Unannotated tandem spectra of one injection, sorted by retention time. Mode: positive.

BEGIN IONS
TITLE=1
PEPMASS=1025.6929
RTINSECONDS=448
183.1396 15
219.1726 6
576.3142 4
622.3173 4
678.3676 11
682.3531 4
728.3532 4
738.4212 6
784.4143 25
794.4595 4
794.4856 8
840.4735 81
896.5357 46
952.5976 38
1025.6910 100
END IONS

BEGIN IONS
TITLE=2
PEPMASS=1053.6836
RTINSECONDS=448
211.1328 3
219.1742 23
582.3143 15
744.4176 7
752.4592 6
800.4799 15
822.4620 4
850.4536 4
878.5184 4
906.5210 7
924.5286 3
934.5864 3
962.5836 16
980.5897 5
1018.6387 59
1036.6543 21
1053.6799 100
END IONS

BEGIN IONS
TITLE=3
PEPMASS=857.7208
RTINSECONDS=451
184.0726 22
799.6592 100
857.7106 18
END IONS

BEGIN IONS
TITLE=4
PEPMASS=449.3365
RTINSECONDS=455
59.0644 18
93.0706 5
419.3114 100
449.3298 12
END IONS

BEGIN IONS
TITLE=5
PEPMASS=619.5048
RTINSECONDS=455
269.1603 5
297.1422 25
563.4282 9
563.4594 12
619.5059 100
END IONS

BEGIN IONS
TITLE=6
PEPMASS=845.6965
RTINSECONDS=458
184.0732 22
787.6608 100
845.7065 20
END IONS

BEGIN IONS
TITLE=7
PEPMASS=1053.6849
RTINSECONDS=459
163.1114 2
183.1371 2
211.1337 6
219.1740 36
400.1908 2
442.1907 2
470.2593 1
498.2520 3
534.2917 1
562.2830 3
582.3134 3
602.3618 3
696.3976 2
724.3875 5
744.4084 2
752.4620 4
762.4225 2
780.4633 4
825.5537 2
836.5062 3
906.5231 2
962.5740 2
980.6003 2
993.6354 2
1036.6493 10
1053.6780 100
END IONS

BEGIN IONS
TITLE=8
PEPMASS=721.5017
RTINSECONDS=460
59.0629 5
59.0851 1
495.2652 12
551.3214 9
579.5146 3
579.5367 2
580.5433 13
607.3663 4
721.4985 100
END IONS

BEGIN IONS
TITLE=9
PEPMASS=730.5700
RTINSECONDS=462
265.2531 2
294.3174 5
307.2971 6
339.2864 48
392.2920 27
462.2934 5
589.5266 2
589.5494 18
712.5626 2
712.5926 2
730.5673 100
END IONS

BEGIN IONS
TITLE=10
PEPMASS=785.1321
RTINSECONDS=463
184.0742 91
184.1030 21
643.5622 50
643.5980 100
END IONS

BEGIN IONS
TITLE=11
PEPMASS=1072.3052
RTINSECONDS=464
223.0614 1
267.0025 2
281.0472 3
297.0845 1
299.0640 1
341.0196 4
355.0697 19
359.0105 1
371.0983 14
415.0350 1
429.0835 13
445.1166 9
503.1029 5
519.1345 3
577.1249 3
667.1776 3
799.1827 1
815.2175 1
1021.2639 1
1037.1946 1
1037.2434 3
1037.2715 5
1072.2976 100
END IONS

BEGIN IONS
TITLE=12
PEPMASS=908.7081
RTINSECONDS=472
184.0745 11
850.6640 100
908.7146 17
END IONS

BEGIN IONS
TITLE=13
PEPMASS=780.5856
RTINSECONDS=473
184.0737 1
361.2697 25
420.3213 22
484.2824 3
597.4913 6
639.5624 9
721.4796 4
780.5790 100
END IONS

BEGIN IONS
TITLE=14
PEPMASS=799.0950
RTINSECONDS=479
149.0263 18
167.0322 9
184.0742 52
264.2660 5
391.2823 100
586.5684 4
799.1013 21
END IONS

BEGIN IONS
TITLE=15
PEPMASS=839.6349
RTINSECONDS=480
184.0726 22
600.5978 2
640.6135 2
656.5222 1
656.5700 1
764.6115 2
779.6017 1
780.5607 14
823.6622 1
839.6373 100
END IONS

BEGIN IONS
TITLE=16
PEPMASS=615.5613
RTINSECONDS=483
313.2750 10
314.2759 29
315.2816 24
316.2814 13
340.2950 42
341.2941 21
342.2991 17
529.2513 4
579.5263 37
580.5228 100
598.5406 14
END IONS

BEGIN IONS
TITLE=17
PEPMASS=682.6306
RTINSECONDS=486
88.0787 4
88.1135 46
339.2864 24
369.3517 4
383.3007 4
496.2641 14
497.2630 13
497.2899 5
552.3209 10
553.3327 20
608.4013 5
609.3951 36
646.6085 6
647.5513 23
664.4472 7
664.6146 26
665.4541 100
682.6210 87
END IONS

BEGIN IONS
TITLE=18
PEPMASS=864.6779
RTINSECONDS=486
184.0728 11
681.6120 2
847.4379 39
864.6740 100
END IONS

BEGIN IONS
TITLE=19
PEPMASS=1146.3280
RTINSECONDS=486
221.0846 1
267.0004 1
281.0496 2
285.0043 1
297.0803 1
299.0594 1
341.0152 2
355.0679 13
359.0236 1
371.0993 11
415.0294 1
429.0882 10
445.1176 10
503.1064 4
519.1365 2
577.1326 1
835.6768 1
873.2064 1
1095.2461 1
1111.2810 13
1146.3141 100
END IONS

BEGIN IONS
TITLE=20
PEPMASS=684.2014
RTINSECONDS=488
149.0485 2
207.0314 3
221.0851 5
225.0415 2
267.0010 3
281.0537 4
324.9845 2
341.0171 22
355.0708 13
359.0273 6
371.1106 2
400.9831 3
429.0875 36
684.2000 100
END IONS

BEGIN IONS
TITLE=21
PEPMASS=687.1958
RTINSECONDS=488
207.0324 1
208.0253 1
221.0837 3
222.0832 1
223.0835 1
225.0436 1
226.0423 2
268.9957 1
281.0561 1
282.0485 2
283.0518 1
326.9706 1
327.9786 1
341.0164 3
342.0170 5
343.0169 6
344.0153 4
355.0698 3
356.0690 6
357.0641 3
358.0721 3
359.0355 1
360.0248 1
361.0250 2
374.0900 1
402.9774 2
403.9870 2
429.0823 6
429.1056 2
430.0896 6
431.0839 11
432.0815 16
477.0047 2
490.0457 1
492.0433 2
687.1935 100
END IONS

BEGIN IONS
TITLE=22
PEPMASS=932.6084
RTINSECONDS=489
88.1146 7
199.0735 13
219.1737 100
255.1369 29
311.2013 31
764.4158 21
820.4809 20
876.5118 5
876.5484 40
876.5988 7
915.6211 7
932.6024 86
END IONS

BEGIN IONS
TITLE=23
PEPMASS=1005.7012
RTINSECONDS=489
199.0745 2
219.1737 16
255.1373 15
311.2005 26
367.2617 5
423.3267 4
714.4395 2
764.4225 4
820.4875 14
876.5494 24
932.6022 39
988.6669 4
1005.6971 100
END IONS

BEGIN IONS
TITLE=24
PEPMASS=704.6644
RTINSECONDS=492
59.0636 27
184.0747 100
185.0686 4
185.0789 17
236.9996 20
349.1232 6
350.1254 48
373.0904 12
447.1084 19
461.2473 16
462.2577 87
479.2707 7
592.3790 9
END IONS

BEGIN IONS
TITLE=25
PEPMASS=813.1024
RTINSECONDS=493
184.0731 100
627.5185 23
632.6393 15
671.6002 8
END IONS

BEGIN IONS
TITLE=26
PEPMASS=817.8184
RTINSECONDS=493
184.0731 100
185.0759 31
186.0770 11
799.6863 8
END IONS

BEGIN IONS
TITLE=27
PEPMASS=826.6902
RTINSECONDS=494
184.0725 36
654.6060 12
778.5970 28
815.6907 100
END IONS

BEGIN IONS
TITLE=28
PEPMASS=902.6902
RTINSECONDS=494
184.0727 13
815.6948 12
843.6099 1
844.6700 1
902.6935 100
END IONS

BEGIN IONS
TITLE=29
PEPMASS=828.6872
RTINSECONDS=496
184.0734 17
264.2663 7
618.6284 2
630.6168 15
632.6288 4
648.6237 17
810.6777 41
815.6881 2
817.7021 2
828.6799 100
END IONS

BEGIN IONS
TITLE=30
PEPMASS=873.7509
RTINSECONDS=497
184.0731 18
815.6945 100
873.7450 13
END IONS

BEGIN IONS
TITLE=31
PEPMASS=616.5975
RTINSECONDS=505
262.2519 11
313.2724 13
314.2770 20
315.2799 7
341.3015 11
342.3068 24
343.3095 14
579.5305 5
580.5270 7
581.5359 100
599.5422 11
616.5889 57
END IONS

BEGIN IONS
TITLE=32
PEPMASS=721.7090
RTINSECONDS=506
59.0633 17
88.1140 28
149.0241 5
184.0715 12
262.2515 12
264.2694 20
264.2842 6
282.2823 4
313.1444 17
314.1483 6
321.2069 19
323.2231 5
339.2162 5
369.3416 8
370.3512 10
391.2798 15
404.3214 8
423.3392 15
579.5331 4
580.5370 92
586.5917 9
604.5985 72
616.5861 6
622.6051 35
630.6137 11
634.6088 5
636.4992 5
648.3502 5
648.6232 11
661.5016 25
661.5593 15
703.5956 6
721.7072 100
END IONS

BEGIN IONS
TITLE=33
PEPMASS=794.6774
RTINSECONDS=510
184.0716 18
264.2655 4
493.3855 1
494.3905 18
495.3874 18
503.4001 3
577.5155 5
604.5317 3
644.6013 3
759.6181 21
777.5830 5
794.6868 100
END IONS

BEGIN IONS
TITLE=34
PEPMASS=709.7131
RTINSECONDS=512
59.0629 3
88.1131 41
236.2408 2
264.2683 8
282.2778 2
370.3514 2
431.3502 3
586.5938 3
604.5960 36
608.4107 3
622.6102 5
633.6214 2
649.5307 7
668.2178 2
670.6002 11
670.6213 6
709.7101 100
END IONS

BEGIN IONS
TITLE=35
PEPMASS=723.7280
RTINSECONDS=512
102.1278 50
147.1162 2
165.1613 2
175.1537 5
206.1971 4
250.2547 2
264.2684 3
321.2022 6
369.3546 45
370.3548 42
370.3854 4
404.3218 6
431.3345 5
432.3454 4
449.3494 5
582.5803 9
604.5967 17
604.6246 3
605.5994 8
606.6575 6
607.3964 5
663.4470 15
663.5153 8
688.6097 7
706.5113 10
706.5707 5
706.6270 5
706.6533 5
723.7318 100
END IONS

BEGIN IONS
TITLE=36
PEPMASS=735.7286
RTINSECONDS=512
88.1133 36
184.0758 2
264.2718 6
282.2804 2
339.2855 3
630.6146 23
648.6325 8
735.7292 100
END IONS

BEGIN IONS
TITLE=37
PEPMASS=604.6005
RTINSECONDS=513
224.2323 3
236.2369 11
250.2536 5
252.2718 4
254.2447 3
264.2663 30
586.5779 7
586.6063 2
604.5967 100
END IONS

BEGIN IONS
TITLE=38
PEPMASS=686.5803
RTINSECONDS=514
113.1296 1
147.0655 2
149.0210 2
205.0859 1
225.0424 3
279.1681 5
341.0227 4
343.0142 2
355.0736 8
385.3221 12
430.3284 3
431.0904 4
448.3414 5
621.3359 4
635.4145 5
651.5839 9
668.5731 5
669.6061 3
686.5754 100
END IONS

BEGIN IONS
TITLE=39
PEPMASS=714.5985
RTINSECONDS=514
175.1470 5
179.0951 5
211.1388 7
277.2084 6
324.3259 8
369.3530 100
END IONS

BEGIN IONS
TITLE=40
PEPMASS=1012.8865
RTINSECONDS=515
236.2346 5
487.3701 5
586.5774 5
586.6042 4
604.6014 100
622.6108 64
654.6262 6
731.5055 5
977.6752 6
1012.8973 4
END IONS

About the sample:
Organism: Homo sapiens
Run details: time: visit 1; clinical group: metabolic syndrome; material: plasma
Dataset: Metabolomics Workbench ST000663 - GNPS - Metabolic Syndrome Plasma Lipidomics
Keywords: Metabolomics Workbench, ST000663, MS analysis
